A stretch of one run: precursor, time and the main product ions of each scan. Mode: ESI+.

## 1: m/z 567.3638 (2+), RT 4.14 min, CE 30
{"productMz": [123.1167, 202.1068, 284.1848, 285.1822, 325.7215, 384.7358, 406.2577, 425.7754, 426.2744, 485.2825, 526.3242, 526.8289, 527.3276, 567.3654, 685.3879, 768.4514, 946.7139, 1011.6136, 1121.6748], "i": [159, 304, 91, 134, 87, 87, 67, 160, 179, 86, 498, 293, 67, 999, 96, 79, 55, 84, 59]}

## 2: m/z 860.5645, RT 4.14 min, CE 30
{"productMz": [184.0732, 185.0766], "i": [999, 87]}

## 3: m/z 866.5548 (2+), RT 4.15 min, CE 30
{"productMz": [166.1588, 184.0732, 184.1693, 202.1072, 216.1228, 284.1855, 285.1812, 298.2013, 367.2594, 385.2694, 476.3179, 485.2854, 499.3008, 517.3547, 567.3636, 568.3621, 574.3721, 617.9072, 618.4071, 658.9454, 659.4473, 674.9232, 675.4216, 715.9618, 716.4620, 759.4960, 759.9959, 768.4643, 866.5562, 1051.6445, 1151.7303, 1265.7644, 1434.9115, 1435.9059, 1548.9460, 1549.9419], "i": [123, 403, 206, 146, 385, 62, 127, 119, 59, 92, 56, 69, 82, 53, 48, 49, 50, 85, 47, 82, 69, 65, 47, 84, 65, 111, 87, 59, 999, 49, 75, 59, 97, 68, 74, 58]}

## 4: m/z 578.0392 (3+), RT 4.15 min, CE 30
{"productMz": [166.1602, 184.1698, 202.1072, 216.1228, 284.1854, 284.6834, 285.1826, 298.2000, 325.7222, 334.7270, 335.2299, 375.7658, 391.7433, 392.2457, 412.2745, 426.2724, 432.7863, 476.3155, 476.8240, 485.2854, 506.6672, 507.0017, 507.3340, 533.3345, 533.8341, 567.3630, 578.0397, 585.3755, 586.3792, 699.4072, 717.9529, 718.4628, 718.9602, 768.4650, 775.4739, 868.5428], "i": [103, 137, 522, 747, 256, 379, 249, 118, 269, 372, 160, 181, 269, 112, 139, 181, 156, 208, 110, 328, 328, 172, 153, 173, 98, 132, 999, 282, 116, 151, 205, 251, 110, 120, 152, 188]}

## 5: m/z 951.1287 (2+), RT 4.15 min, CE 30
{"productMz": [166.1590, 184.0730, 184.1695, 202.1071, 284.1836, 285.1812, 302.1952, 367.2586, 385.2697, 386.2724, 467.3530, 485.2842, 568.3611, 617.9088, 658.9476, 659.4489, 668.4503, 759.4963, 759.9987, 768.4622, 800.5360, 801.0347, 801.5386, 868.5627, 901.0786, 901.5818, 902.0873, 951.1296, 952.6324, 1151.7338, 1434.9181, 1435.9178, 1436.9044, 1718.1169, 1719.0875, 1720.0647], "i": [140, 70, 544, 134, 61, 129, 88, 57, 202, 54, 88, 69, 54, 68, 106, 97, 61, 138, 138, 64, 164, 223, 98, 52, 81, 105, 51, 999, 147, 87, 112, 128, 51, 99, 132, 67]}

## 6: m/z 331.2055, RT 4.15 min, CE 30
{"productMz": [90.0903, 149.9872, 317.7491, 331.2062], "i": [235, 243, 241, 999]}

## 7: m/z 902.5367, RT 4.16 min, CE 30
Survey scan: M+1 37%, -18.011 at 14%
{"productMz": [166.1589, 184.0731, 185.0762, 216.1231, 367.2599, 864.5588, 866.5632, 902.5265], "i": [131, 999, 44, 82, 53, 220, 97, 43]}

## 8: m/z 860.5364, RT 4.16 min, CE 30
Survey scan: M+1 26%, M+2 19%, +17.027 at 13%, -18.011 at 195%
{"productMz": [184.0731, 185.0766], "i": [999, 103]}

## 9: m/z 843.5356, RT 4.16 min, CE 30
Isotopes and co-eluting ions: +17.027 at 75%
{"productMz": [184.0731, 185.0765], "i": [999, 109]}

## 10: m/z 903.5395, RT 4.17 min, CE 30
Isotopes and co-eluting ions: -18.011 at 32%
{"productMz": [184.0732, 185.0766, 866.5657], "i": [999, 44, 50]}

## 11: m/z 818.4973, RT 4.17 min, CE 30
{"productMz": [86.0962, 184.0732, 185.0763], "i": [48, 999, 46]}

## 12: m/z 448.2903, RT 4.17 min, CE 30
{"productMz": [88.1120, 97.0641, 248.0817, 273.9367, 339.2888], "i": [999, 295, 272, 252, 482]}

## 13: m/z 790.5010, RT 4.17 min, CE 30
{"productMz": [184.0731], "i": [999]}

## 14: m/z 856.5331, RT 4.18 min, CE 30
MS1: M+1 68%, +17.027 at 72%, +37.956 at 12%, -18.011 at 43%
{"productMz": [184.0731, 185.0767], "i": [999, 42]}

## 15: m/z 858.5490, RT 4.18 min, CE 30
{"productMz": [184.0733], "i": [999]}

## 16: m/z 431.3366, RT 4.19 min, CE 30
{"productMz": [59.0607, 88.1119, 201.0947, 250.0242, 252.0765, 312.2961], "i": [719, 805, 561, 563, 615, 999]}

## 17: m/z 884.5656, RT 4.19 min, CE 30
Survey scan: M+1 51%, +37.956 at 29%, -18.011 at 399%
{"productMz": [184.0731], "i": [999]}

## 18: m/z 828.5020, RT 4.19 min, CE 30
{"productMz": [184.0731], "i": [999]}

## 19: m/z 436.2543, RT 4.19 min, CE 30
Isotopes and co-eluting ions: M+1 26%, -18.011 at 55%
{"productMz": [70.4271, 86.4729, 143.7630, 144.4459], "i": [971, 945, 999, 841]}

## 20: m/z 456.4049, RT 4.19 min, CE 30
{"productMz": [72.7734, 77.4138, 80.0338, 88.1117, 124.5475, 142.7103, 221.2597, 235.4364], "i": [859, 743, 810, 999, 983, 861, 944, 833]}

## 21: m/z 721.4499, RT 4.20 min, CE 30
{"productMz": [81.0703, 86.8910, 102.0906, 184.0731, 202.1080, 275.7859, 539.3698, 542.4531, 561.2332, 582.4137, 663.3658], "i": [117, 98, 113, 999, 157, 95, 386, 107, 108, 108, 330]}

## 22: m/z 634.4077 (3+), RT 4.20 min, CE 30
{"productMz": [166.1592, 184.0731, 184.1695, 202.1066, 284.1873, 284.6835, 285.1812, 302.1961, 325.7234, 326.2234, 334.7275, 335.2289, 367.2581, 375.7672, 376.2688, 385.2708, 426.2717, 476.3170, 476.8195, 477.3203, 485.2846, 493.3868, 534.0263, 534.3582, 534.6957, 585.3756, 601.0600, 601.3916, 601.7283, 718.4622, 768.4657, 859.5509, 860.0541, 868.5527, 869.5544, 1151.7268], "i": [90, 999, 338, 304, 144, 175, 157, 69, 241, 66, 276, 131, 72, 331, 126, 94, 103, 531, 313, 75, 137, 66, 239, 240, 101, 193, 199, 195, 103, 84, 93, 70, 104, 371, 150, 100]}

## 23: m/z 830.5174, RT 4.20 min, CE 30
{"productMz": [184.0731], "i": [999]}

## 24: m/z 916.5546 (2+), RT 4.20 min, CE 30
{"productMz": [184.0730, 916.5592], "i": [999, 112]}

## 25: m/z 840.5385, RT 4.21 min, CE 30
{"productMz": [184.0732], "i": [999]}

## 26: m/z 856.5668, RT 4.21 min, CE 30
{"productMz": [184.0731], "i": [999]}

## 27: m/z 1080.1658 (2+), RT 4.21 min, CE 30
{"productMz": [166.1590, 184.0729, 184.1692, 185.1729, 202.1078, 216.1230, 284.1859, 285.1811, 298.2030, 302.1968, 367.2610, 385.2693, 429.2229, 467.3483, 485.2881, 499.3062, 568.3625, 581.3815, 689.9311, 787.9897, 831.5266, 832.0243, 872.5531, 873.0615, 888.5363, 929.5686, 930.0682, 973.1131, 973.6180, 1578.9620, 1579.9592, 1693.0012, 1694.0050, 1863.1044, 1976.1908, 1977.1906], "i": [453, 142, 616, 122, 430, 999, 298, 386, 340, 137, 184, 272, 123, 131, 228, 171, 112, 121, 102, 116, 140, 167, 111, 187, 193, 150, 130, 121, 191, 140, 116, 119, 136, 217, 177, 193]}

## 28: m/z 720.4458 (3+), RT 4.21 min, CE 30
{"productMz": [164.9172, 166.1586, 184.0730, 184.1704, 185.0784, 202.1062, 216.1232, 284.1853, 285.1831, 288.8852, 298.2029, 325.7230, 334.7278, 406.7485, 432.7823, 447.7886, 476.3193, 485.2868, 517.3494, 548.3392, 554.6808, 617.8940, 629.3239, 638.3763, 649.4075, 720.4455, 754.7173, 768.4765, 868.5472, 988.5833, 1296.8143], "i": [60, 84, 999, 79, 67, 293, 403, 137, 149, 52, 69, 68, 74, 71, 76, 62, 95, 67, 64, 92, 76, 68, 107, 74, 78, 892, 69, 65, 69, 99, 73]}

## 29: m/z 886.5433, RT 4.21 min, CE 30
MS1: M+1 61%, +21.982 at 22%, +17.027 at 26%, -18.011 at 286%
{"productMz": [184.0730, 185.0763], "i": [999, 42]}

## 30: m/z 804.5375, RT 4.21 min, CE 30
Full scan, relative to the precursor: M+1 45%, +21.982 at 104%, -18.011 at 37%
{"productMz": [184.0731], "i": [999]}

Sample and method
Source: Caenorhabditis elegans
Acquired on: Thermo Orbitrap ID-X Tribrid
Medium: NGM plates with OP50, 51 mM NaCl
Method: positive mode lipidomics, C18
Genotype: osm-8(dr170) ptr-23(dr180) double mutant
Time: day 1 adult
Material: whole worms (day 1 adults)
Sample: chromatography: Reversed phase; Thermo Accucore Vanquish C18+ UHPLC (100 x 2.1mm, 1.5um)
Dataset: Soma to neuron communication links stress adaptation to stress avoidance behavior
